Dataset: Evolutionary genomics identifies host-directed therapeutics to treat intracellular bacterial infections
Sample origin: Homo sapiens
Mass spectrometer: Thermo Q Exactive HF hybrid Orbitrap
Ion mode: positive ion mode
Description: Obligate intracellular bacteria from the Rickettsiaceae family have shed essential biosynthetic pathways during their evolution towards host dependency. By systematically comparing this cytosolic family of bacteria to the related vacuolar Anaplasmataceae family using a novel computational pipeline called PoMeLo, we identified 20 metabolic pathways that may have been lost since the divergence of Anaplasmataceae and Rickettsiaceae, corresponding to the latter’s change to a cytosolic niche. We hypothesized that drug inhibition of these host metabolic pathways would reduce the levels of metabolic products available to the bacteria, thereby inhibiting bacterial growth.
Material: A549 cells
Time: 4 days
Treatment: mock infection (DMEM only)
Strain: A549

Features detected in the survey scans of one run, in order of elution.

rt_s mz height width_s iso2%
24 298.0965 9.7e5 2 -
24 268.1038 9.4e5 2 -
24 337.2345 1.7e6 3 -
25 422.1641 1.3e6 2 -
25 498.9008 1.1e7 2 -
25 566.8882 7.5e6 2 -
25 294.9385 5.3e6 2 -
25 634.8757 5.3e6 2 -
25 702.8630 3.6e6 2 -
25 770.8502 2.7e6 2 -
25 838.8380 2.1e6 2 -
25 906.8254 1.5e6 2 -
25 349.1829 1.3e6 2 -
25 974.8122 1.2e6 1 -
25 446.8874 1.2e6 2 -
25 378.8998 1.1e6 1 -
25 309.1304 1.0e6 5 -
25 1042.7995 1.0e6 2 -
25 388.2538 9.4e5 7 -
26 359.2400 5.4e6 2 -
26 277.1046 4.1e6 2 7
26 305.1568 3.9e6 2 -
26 375.2140 1.6e6 2 -
26 425.2870 1.5e6 2 -
26 242.9253 1.5e6 2 -
26 331.2087 1.3e6 2 -
26 353.1567 1.2e6 3 36
26 302.2184 1.2e6 2 -
26 247.1151 8.7e5 3 -
26 321.1307 8.6e5 2 -
26 287.1269 1.3e6 2 -
26 283.1749 1.3e6 6 -
26 317.1375 1.1e6 2 -
26 344.2276 1.0e6 6 -
26 351.0991 8.9e5 3 -
27 239.1487 7.7e6 5 3
27 243.1828 7.3e6 2 -
27 485.3583 7.0e6 2 5
27 261.1115 6.1e6 3 -
27 231.1201 2.2e6 4 -
27 260.1149 1.4e6 3 -
27 225.1208 1.2e6 3 -
27 267.1312 1.1e6 6 -
27 316.2116 4.3e6 4 -
27 239.1370 1.3e6 3 -
27 354.1785 1.1e6 3 -
27 324.1890 9.9e5 3 -
27 259.1052 9.1e5 3 -
28 338.2046 2.4e6 3 -
28 259.1513 2.0e6 3 -
28 352.2202 1.9e6 3 -
28 281.1832 1.7e6 2 -
28 245.1357 1.5e6 3 -
28 243.1200 1.4e6 3 -
28 287.0887 1.3e6 3 -
28 259.1150 9.6e5 4 -
28 267.1675 9.5e5 3 -
28 267.1199 9.3e5 3 -
28 223.1539 8.3e5 3 -
28 271.1512 3.7e6 2 -
28 345.1306 2.1e6 3 -
28 271.1149 1.7e6 3 -
28 268.1753 1.5e6 3 -
28 327.1411 1.3e6 3 23
28 287.1461 1.3e6 3 -
28 323.1461 1.2e6 6 -
28 285.1309 1.2e6 3 -
28 357.1305 1.2e6 3 -
28 311.1463 1.1e6 6 -
28 339.1411 1.0e6 6 -
28 269.1360 9.3e5 3 -
28 339.1203 8.5e5 3 -
29 300.1985 7.9e6 3 -
29 341.1566 1.8e6 3 -
29 434.7797 1.6e6 3 -
29 249.1694 1.1e6 3 -
29 313.1618 1.1e6 6 -
29 259.2014 1.1e6 3 -
29 345.1512 1.0e6 3 -
29 289.1409 1.0e6 3 -
29 316.1771 8.3e5 3 -
29 526.3609 7.3e6 4 -
29 329.1566 4.9e6 3 -
29 317.1736 3.1e6 3 -
29 351.2428 2.9e6 3 -
29 567.3635 2.2e6 3 -
29 585.3741 1.5e6 3 -
29 403.1935 1.4e6 3 -
29 337.1248 1.1e6 3 -
29 381.1881 1.0e6 9 -
29 231.1589 9.6e5 3 -
29 256.8502 9.1e5 3 -
30 318.1907 1.8e6 4 -
30 768.5362 1.4e6 3 -
30 352.2325 9.4e5 3 -
30 296.2428 8.6e5 3 -
31 320.2064 1.1e6 3 -
31 334.2219 1.1e6 3 -
31 325.1619 9.2e5 6 -
31 348.2376 8.3e5 3 -
